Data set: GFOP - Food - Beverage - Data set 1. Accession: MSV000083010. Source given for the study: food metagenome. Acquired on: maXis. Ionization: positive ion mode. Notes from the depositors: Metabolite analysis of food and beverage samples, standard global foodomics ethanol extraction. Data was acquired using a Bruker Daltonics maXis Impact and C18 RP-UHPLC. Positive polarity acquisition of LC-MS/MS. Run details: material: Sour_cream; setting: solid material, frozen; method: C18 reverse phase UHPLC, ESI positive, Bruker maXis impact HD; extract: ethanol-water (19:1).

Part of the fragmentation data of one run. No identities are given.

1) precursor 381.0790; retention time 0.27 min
129.1039/13;
191.0183/13;
203.0544/15;
263.0581/12;
381.0795/1000

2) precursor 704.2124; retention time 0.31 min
145.0491/31;
163.0600/103;
325.1121/39;
353.0916/54;
362.0964/380;
363.0995/35;
365.1049/1000;
366.1078/91

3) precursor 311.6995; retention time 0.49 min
84.0817/620;
85.0845/46;
86.0966/66;
110.0703/117;
112.0763/31;
119.0502/59;
123.0431/34;
129.1021/1000;
130.1041/64;
136.0755/317;
147.1130/37;
152.1433/45;
157.1339/31;
165.0550/93;
182.0783/52;
183.1116/43;
197.1642/100;
200.1388/117;
213.1243/35;
225.1580/38;
293.1497/49;
310.1763/75

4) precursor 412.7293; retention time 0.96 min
84.0822/167;
101.1093/41;
115.0493/52;
129.1022/1000;
130.1054/78;
136.0769/213;
157.0607/149;
165.0536/158;
175.0714/59;
182.0793/83;
183.1102/31;
200.1399/91;
203.0630/51;
209.0867/59;
226.1191/141;
227.1008/30;
244.1288/82;
293.1475/54;
310.1736/110;
311.1808/32;
313.1424/37;
331.1616/59;
339.2043/36;
357.2079/52;
381.2069/52

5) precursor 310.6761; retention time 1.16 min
72.0824/169;
84.0812/333;
85.0859/57;
103.0522/85;
104.0550/103;
120.0803/926;
121.0844/275;
129.1021/1000;
130.0852/105;
130.1044/114;
133.0632/68;
147.1075/146;
155.1211/68;
157.0939/66;
183.1530/85;
186.1251/91;
189.0731/55;
203.1199/75;
205.0956/73;
234.1455/148;
240.1348/132;
288.1333/60;
297.1510/79

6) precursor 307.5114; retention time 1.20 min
72.0818/72;
84.0450/42;
84.0818/225;
86.0974/36;
102.0554/39;
103.0552/91;
120.0810/861;
121.0836/83;
129.1020/1000;
130.1050/87;
133.0612/47;
139.0861/56;
141.1020/38;
186.1239/122;
195.1130/47;
210.1597/39;
222.1231/45;
240.1327/153;
241.1375/33;
286.1390/30;
297.1584/55

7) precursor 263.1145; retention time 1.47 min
93.0196/62;
100.9915/55;
112.0267/177;
112.9924/97;
120.0801/57;
121.0334/60;
127.0071/96;
131.0023/686;
145.0172/256;
147.0456/108;
149.0114/1000;
150.0109/76;
163.0257/144;
164.9845/57;
167.0227/297;
178.9960/71;
181.0375/210;
182.0697/193;
219.0535/303;
223.0491/374;
237.0647/556;
238.0695/63

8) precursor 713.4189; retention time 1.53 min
86.0971/142;
129.1021/250;
183.1104/56;
198.1233/39;
199.1805/121;
201.1229/115;
209.0946/87;
211.1071/67;
216.0976/62;
226.1177/315;
227.1757/186;
228.1321/153;
228.1764/40;
229.1163/71;
243.1436/634;
244.0923/147;
244.1497/47;
245.1143/235;
262.0995/59;
272.0874/76;
324.1911/43;
339.1990/78;
341.2228/157;
342.2170/95;
356.2283/118;
357.1737/67;
359.1195/40;
373.2086/155;
376.1490/180;
452.2867/120;
469.3141/203;
472.2110/45;
487.2484/64;
489.2273/100;
585.2829/46;
713.4208/1000

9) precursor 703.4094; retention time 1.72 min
173.1251/31;
201.1235/40;
223.1174/14;
225.1707/17;
241.1308/58;
246.1455/17;
302.1714/14;
354.2145/12;
385.2195/13;
441.2480/32;
442.2493/13;
458.2708/87;
459.2769/18;
526.3348/13;
543.3534/19;
571.3579/41;
572.3608/14;
589.3664/25;
614.3973/17;
644.0158/24;
659.3831/19;
685.4073/12;
686.3896/110;
687.3918/59;
703.4102/1000

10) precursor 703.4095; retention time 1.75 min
142.1243/13;
173.1284/33;
201.1227/43;
216.1336/13;
241.1288/58;
246.1467/22;
302.1759/24;
326.2175/13;
354.2164/17;
385.2220/16;
397.2451/15;
430.2766/16;
441.2470/39;
458.2726/64;
459.2801/18;
543.3622/22;
544.3817/14;
554.3276/16;
571.3508/30;
589.3751/23;
614.4107/20;
644.0068/27;
686.3839/124;
687.3842/43;
688.3873/17;
703.4107/1000

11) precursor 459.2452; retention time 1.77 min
70.0665/99;
86.0961/69;
129.0648/43;
129.1014/83;
156.0770/33;
175.0895/88;
197.1283/88;
199.1090/37;
203.0993/41;
215.1370/270;
216.1385/56;
217.1183/1000;
218.1229/137

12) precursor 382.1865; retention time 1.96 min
84.0460/142;
84.0810/260;
86.0977/194;
101.0715/46;
102.0561/74;
104.0537/150;
129.1020/1000;
130.0485/146;
130.1043/80;
138.0922/46;
139.0843/44;
141.1004/89;
146.1283/88;
148.0603/165;
150.0577/47;
156.1019/194;
166.0866/46;
167.0824/134;
177.1022/48;
181.0615/88;
183.1122/42;
184.1088/55;
195.1099/89;
199.0711/41;
201.1235/687;
202.1278/46;
205.0974/187;
222.1235/100;
239.1505/71;
240.1343/108;
252.1706/59;
257.1615/65;
260.1058/61;
285.1536/68;
371.1756/52;
374.2396/47

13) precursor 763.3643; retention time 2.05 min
84.0826/47;
129.1030/771;
130.1036/98;
148.0595/119;
201.1219/106;
222.1208/72;
229.1169/47;
232.1118/52;
240.1345/54;
243.0902/45;
252.1717/41;
257.1612/89;
260.1086/58;
279.1042/76;
285.1580/44;
357.2172/174;
358.2177/44;
374.2402/62;
380.2285/58;
388.2024/68;
389.1508/175;
390.1366/57;
407.1623/156;
467.2561/138;
468.2528/62;
485.2735/265;
486.2752/63;
518.2312/59;
535.2558/235;
536.2609/81;
616.3162/163;
617.3113/48;
648.3368/45;
745.3515/52;
746.3372/60;
763.3640/1000

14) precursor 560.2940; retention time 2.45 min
86.0978/95;
143.1163/148;
148.0621/176;
171.1136/237;
173.0906/50;
201.0891/171;
215.1376/408;
216.1436/68;
243.1337/1000;
244.1356/112;
247.1302/182;
300.1522/53;
314.1720/555;
315.1762/213;
318.1623/61;
385.2439/109;
413.1338/55;
413.2390/90;
560.2939/55

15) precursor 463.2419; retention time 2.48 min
119.0495/56;
129.1031/268;
136.0755/1000;
137.0799/98;
147.0424/66;
181.0941/73;
201.0237/41;
211.1237/44;
215.1389/105;
239.1140/42;
239.1495/85;
240.1021/52;
240.1346/87;
292.1321/65;
299.1361/92;
343.2353/58;
351.1679/57;
367.2060/54

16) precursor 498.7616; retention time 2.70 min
84.0827/34;
91.0547/36;
129.0649/40;
129.1021/186;
136.0752/1000;
137.0802/107;
146.0924/51;
147.0449/30;
169.1324/92;
181.0972/48;
197.1290/53;
211.1188/50;
214.1598/38;
230.1130/32;
239.1167/40;
239.1503/78;
240.1032/55;
240.1339/90;
260.1587/35;
286.1765/136;
292.1259/55;
299.1370/181;
300.1448/42;
367.2141/43;
414.2726/42

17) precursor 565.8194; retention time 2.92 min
84.0816/90;
129.1020/1000;
130.1045/92;
136.0752/366;
137.0792/32;
141.1022/64;
147.0773/40;
169.0967/91;
187.1070/51;
200.1387/250;
207.1129/147;
235.1093/46;
239.1510/31;
240.1335/155;
244.1289/136;
274.1390/33;
311.2088/45;
339.2045/54;
384.7218/152;
385.2240/59;
448.7665/110;
449.2702/49;
478.2749/34;
495.3040/87;
529.3105/41;
554.3396/49;
565.8205/218

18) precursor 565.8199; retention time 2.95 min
70.0661/58;
86.0985/36;
129.1024/290;
133.0605/100;
136.0754/87;
169.0996/37;
197.1275/91;
200.1399/59;
207.1140/50;
213.0867/121;
215.1394/554;
225.1233/40;
230.1136/1000;
240.1329/37;
243.1334/283;
244.1306/58;
329.1783/65;
449.2663/32;
565.8218/63

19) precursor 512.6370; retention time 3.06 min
70.0667/110;
84.0465/102;
110.0712/411;
112.0864/64;
129.0993/219;
130.0490/246;
147.0756/599;
148.0797/122;
156.1407/76;
157.1076/165;
183.1509/96;
203.1079/68;
211.1455/64;
226.1583/112;
227.1029/247;
231.1236/549;
232.1274/68;
235.1238/66;
244.1284/1000;
245.1342/115;
251.1537/129;
266.1237/194;
272.1900/91;
308.6889/129;
335.2181/70;
364.2379/70;
373.7331/69;
382.2516/104;
397.1711/72;
432.2836/88;
458.2906/69;
464.2809/65;
474.2932/107;
483.8080/69;
488.8072/173;
491.3227/353

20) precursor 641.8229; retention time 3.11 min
110.0710/52;
166.0595/59;
195.1135/51;
217.1188/553;
218.1226/60;
235.1199/147;
241.1140/41;
252.0815/43;
266.1246/79;
269.1070/248;
270.1107/48;
294.1205/40;
302.1449/47;
314.1717/1000;
315.1748/186;
316.1419/45;
324.6590/47;
363.1792/182;
364.1802/39;
366.1741/51;
380.1729/264;
380.6750/117;
381.1750/59;
391.1731/65;
397.1663/250;
398.1669/52;
428.6989/55;
471.2430/51;
471.7458/44;
485.2409/99;
485.7410/55;
533.7675/49;
545.3203/38;
573.3138/95;
631.2786/70;
641.8228/67

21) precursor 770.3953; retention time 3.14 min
185.0925/42;
185.1650/61;
213.1603/70;
245.1138/179;
342.1668/1000;
343.1700/185;
429.1997/139;
526.2886/37;
770.3951/154

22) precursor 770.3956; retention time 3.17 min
157.0977/31;
185.0935/47;
185.1657/69;
213.1598/69;
245.1136/195;
342.1671/1000;
343.1700/163;
429.2003/122;
770.3960/122

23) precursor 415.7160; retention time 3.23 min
70.0670/94;
84.0458/126;
90.0562/38;
101.0719/79;
104.0538/53;
112.0881/76;
155.0828/53;
157.1095/44;
183.1255/102;
183.1501/104;
188.0958/64;
200.1044/202;
200.1516/97;
201.0886/173;
202.0920/44;
213.0882/96;
227.1151/120;
255.1105/172;
272.1370/1000;
273.1397/148;
315.1796/625;
316.1823/101;
358.1567/59;
375.1836/451;
376.1858/93;
386.1523/61;
403.1787/688;
404.1810/143;
405.1775/46

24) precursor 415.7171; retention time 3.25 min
70.0673/97;
84.0461/138;
90.0566/33;
101.0724/76;
104.0545/39;
112.0882/91;
155.0825/48;
157.1096/40;
183.1265/106;
183.1500/96;
188.0959/52;
200.1051/186;
200.1534/94;
201.0892/160;
212.1040/32;
213.0886/84;
227.1161/124;
255.1111/168;
272.1376/1000;
273.1396/129;
315.1803/578;
316.1826/95;
358.1586/56;
375.1842/371;
376.1857/86;
386.1540/51;
403.1794/502;
404.1828/108;
405.1780/32

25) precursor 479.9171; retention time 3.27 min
70.0675/207;
84.0834/199;
86.0982/619;
104.0560/60;
110.0730/299;
115.0880/59;
120.0802/70;
126.0570/58;
129.1035/1000;
130.1073/78;
133.0619/738;
136.0789/107;
157.1348/759;
158.1385/64;
171.1144/173;
175.0918/58;
181.0959/71;
183.1510/59;
184.1083/71;
185.1316/127;
195.1153/59;
198.1245/64;
199.1094/148;
209.0955/121;
217.1286/76;
226.1215/163;
226.1570/359;
231.1017/79;
231.1231/100;
243.1466/69;
323.2149/73;
354.2530/61;
450.2608/67;
451.3063/83;
468.7739/58;
469.2709/73

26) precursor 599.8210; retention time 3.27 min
110.0723/406;
166.0618/167;
207.1261/712;
208.1286/95;
211.1209/321;
217.1197/140;
223.1559/154;
228.1480/297;
229.1559/178;
235.1217/881;
236.1237/104;
251.1522/171;
253.1209/129;
286.1666/507;
300.1642/342;
348.1830/199;
348.2036/176;
348.6912/113;
349.1902/119;
354.1674/120;
365.2086/291;
403.2238/869;
403.7244/467;
404.2249/117;
417.2213/617;
417.7223/213;
418.2241/108;
459.7655/161;
460.2691/102;
473.7638/232;
474.2620/119;
503.2637/102;
517.2798/98;
571.3287/414;
572.3339/120;
599.8212/1000

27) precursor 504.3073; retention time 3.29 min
86.0982/84;
101.0724/71;
102.0564/43;
128.1081/44;
129.1032/34;
132.1029/107;
145.0982/172;
173.0936/257;
173.1299/1000;
174.1329/107;
187.1461/55;
197.1299/95;
198.0888/40;
201.1250/555;
202.1285/68;
215.1411/148;
216.0994/31;
217.1200/233;
218.1238/30;
228.1360/79;
233.1512/250;
240.0989/39;
242.1519/157;
243.1361/258;
260.1627/44;
272.1627/165;
286.1786/148;
304.1887/68;
311.1748/61;
329.1850/70;
371.1958/30;
373.2116/44;
486.2965/35

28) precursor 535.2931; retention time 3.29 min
70.0667/94;
84.0825/146;
101.0723/70;
104.0541/187;
110.0723/236;
129.1036/1000;
130.0694/191;
136.0770/113;
147.1146/83;
159.0932/72;
165.0560/74;
175.0917/366;
182.0836/80;
203.0865/95;
217.1346/98;
221.1044/414;
226.1569/638;
227.1578/97;
231.1268/154;
239.1523/76;
240.1368/81;
244.1669/282;
249.0993/342;
256.1457/160;
266.1284/94;
266.1613/160;
284.1420/249;
310.1784/163;
311.1825/73;
354.2159/86;
355.2021/122;
377.1606/164;
384.7285/77;
407.2326/276;
505.2554/68;
535.2953/98

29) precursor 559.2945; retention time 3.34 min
86.0978/767;
104.0530/511;
129.1034/864;
133.0613/487;
146.0932/228;
169.1347/287;
175.0901/195;
181.0978/193;
183.1500/850;
188.0674/441;
197.1290/275;
200.1041/702;
201.0911/807;
211.1229/198;
211.1454/481;
213.0518/436;
218.1152/951;
229.1001/849;
230.0783/588;
239.1156/311;
242.1508/282;
247.1052/752;
268.1675/630;
303.6907/210;
324.1758/188;
339.2063/564;
342.1869/999;
343.1899/202;
360.2348/272;
367.2119/239;
381.2527/456;
396.2625/203;
428.2544/615;
470.2456/335;
509.3485/215;
559.2948/1000

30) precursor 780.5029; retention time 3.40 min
84.0823/35;
147.0777/22;
169.1346/16;
181.1344/22;
183.1501/22;
197.1301/31;
197.1659/37;
211.1457/28;
244.1306/540;
245.1336/63;
310.2147/39;
313.2613/17;
323.2460/29;
341.2571/89;
342.2602/17;
393.2893/18;
424.2942/18;
438.3109/29;
440.2535/212;
441.2560/51;
509.3844/77;
510.3877/23;
537.3798/279;
538.3826/84;
539.3846/16;
553.3386/59;
554.3419/17;
780.5037/1000

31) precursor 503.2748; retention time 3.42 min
84.0459/36;
86.0978/225;
102.0561/128;
132.1028/255;
195.0775/44;
197.1298/264;
198.1326/34;
213.0881/55;
215.1403/583;
216.1441/74;
231.0990/149;
241.0832/85;
243.1354/1000;
244.1385/146;
259.0944/109;
261.1461/74;
354.1687/33;
372.1787/123

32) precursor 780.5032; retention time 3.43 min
84.0822/43;
129.1030/21;
147.0774/23;
181.1349/31;
183.1507/28;
197.1295/35;
197.1663/46;
211.1452/29;
244.1306/617;
245.1325/70;
310.2141/46;
313.2635/22;
323.2447/29;
341.2570/83;
342.2599/20;
393.2894/19;
424.2959/23;
438.3103/39;
440.2528/233;
441.2560/56;
509.3849/85;
510.3870/26;
537.3796/314;
538.3823/95;
553.3384/57;
780.5033/1000

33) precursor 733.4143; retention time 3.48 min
86.0977/122;
173.1293/281;
185.1658/460;
201.1242/473;
213.1614/728;
216.0990/770;
217.0833/252;
234.1094/340;
270.1473/119;
282.1829/896;
283.1860/167;
288.1576/234;
296.1976/120;
300.1940/1000;
301.1958/194;
303.1323/134;
304.1153/329;
321.1422/465;
367.2725/147;
369.2171/160;
383.2301/109;
385.2838/156;
395.2668/367;
396.2701/96;
398.2076/148;
413.2788/166;
416.2171/166;
434.2242/155;
482.3002/151;
500.3114/257;
521.2628/220;
610.3589/121;
628.3699/171;
715.4023/94;
716.3943/93;
733.4152/771

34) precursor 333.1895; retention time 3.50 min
70.0665/219;
83.0613/49;
84.0457/208;
84.0817/240;
86.0977/320;
101.0729/63;
110.0721/1000;
111.0753/88;
120.0819/261;
129.1028/645;
130.1053/54;
131.1180/41;
139.0865/51;
154.0984/58;
166.0623/91;
171.0748/45;
176.1199/329;
178.1349/74;
180.0776/53;
181.0619/141;
198.0885/179;
199.0722/48;
207.1543/50;
209.0924/79;
221.1404/43;
223.1582/76;
226.0838/87;
226.1209/201;
227.0692/51;
234.1264/53;
235.1223/75;
243.1090/47;
244.1326/82;
251.1532/50;
263.1413/263;
311.1913/51

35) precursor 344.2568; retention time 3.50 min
70.0679/103;
84.0808/43;
86.0978/1000;
87.1011/67;
120.0826/57;
129.1021/80;
171.1098/33;
181.0998/34;
183.1498/31;
187.1435/42;
197.1302/40;
199.1058/39;
199.1821/466;
200.1862/48;
211.1476/34;
215.1413/68;
216.1434/35;
229.1566/380;
230.1559/38;
231.1710/148

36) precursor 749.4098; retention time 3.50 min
105.0670/137;
187.1448/170;
201.1232/165;
215.1402/302;
216.0991/1000;
233.1502/122;
284.1620/321;
285.1213/923;
286.1202/144;
302.1730/376;
303.1322/904;
304.1346/132;
316.1879/98;
334.1981/118;
370.2107/161;
371.1957/114;
386.1696/96;
388.2227/119;
397.2475/160;
398.2060/514;
399.2060/128;
415.2577/116;
416.2166/254;
481.2439/272;
482.2380/122;
499.2545/518;
500.2546/134;
517.2656/526;
518.2679/131;
594.3300/180;
612.3408/364;
613.3401/120;
630.3491/296;
631.3533/113;
731.3963/184;
749.4086/434

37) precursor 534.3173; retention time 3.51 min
86.0978/143;
129.1026/31;
136.0767/34;
169.1344/78;
173.1297/1000;
174.1330/80;
187.1454/595;
188.1477/80;
197.1294/78;
201.1245/667;
202.1273/100;
215.1406/305;
216.1432/34;
233.1511/123;
256.1671/48;
257.1530/33;
258.1471/54;
284.1620/498;
285.1672/58;
302.1732/372;
303.1766/54;
316.1895/110;
334.2015/34;
369.2515/102;
397.2453/80;
516.3070/53

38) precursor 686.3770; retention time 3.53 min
86.0971/37;
133.0612/87;
171.1138/116;
181.0984/234;
187.1451/58;
197.1316/33;
199.1088/316;
215.1405/222;
243.1349/80;
246.1467/233;
247.1488/31;
284.2000/53;
294.1833/214;
295.1856/46;
312.1944/132;
347.1959/47;
405.2176/42;
423.2271/84;
426.2392/47;
427.2240/111;
428.2259/35;
441.2377/64;
444.2489/1000;
445.2509/231;
446.2542/39;
536.3132/69;
554.3224/37;
686.3754/50

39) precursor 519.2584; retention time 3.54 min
72.0828/71;
86.0978/287;
110.0722/33;
129.1034/33;
173.1297/1000;
174.1321/83;
183.1128/56;
185.1660/854;
186.1696/93;
201.1248/605;
202.1285/56;
213.1611/765;
214.1644/91;
217.1200/44;
219.1357/163;
246.1264/40;
268.2032/30;
274.1205/31;
282.1829/512;
283.1868/73;
288.1575/126;
296.1980/71;
300.1939/431;
301.1965/67;
306.1685/94;
367.2736/76;
385.2857/32;
395.2682/74;
401.2412/31;
419.2519/34;
516.7288/39

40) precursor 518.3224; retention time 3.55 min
70.0666/36;
72.0824/92;
86.0979/303;
110.0719/62;
129.1025/56;
130.0513/33;
147.0788/34;
155.1186/34;
173.1297/1000;
174.1330/115;
183.1144/59;
185.1663/845;
186.1701/110;
201.1249/689;
202.1275/84;
213.1613/685;
214.1640/112;
217.1202/66;
219.1345/166;
246.1251/61;
274.1217/34;
282.1831/522;
283.1862/96;
288.1573/116;
296.1996/54;
300.1934/427;
301.1971/80;
306.1679/88;
367.2727/83;
385.2854/40;
395.2677/70;
401.2411/35;
419.2513/46;
438.7032/35;
509.7271/41;
516.7311/53
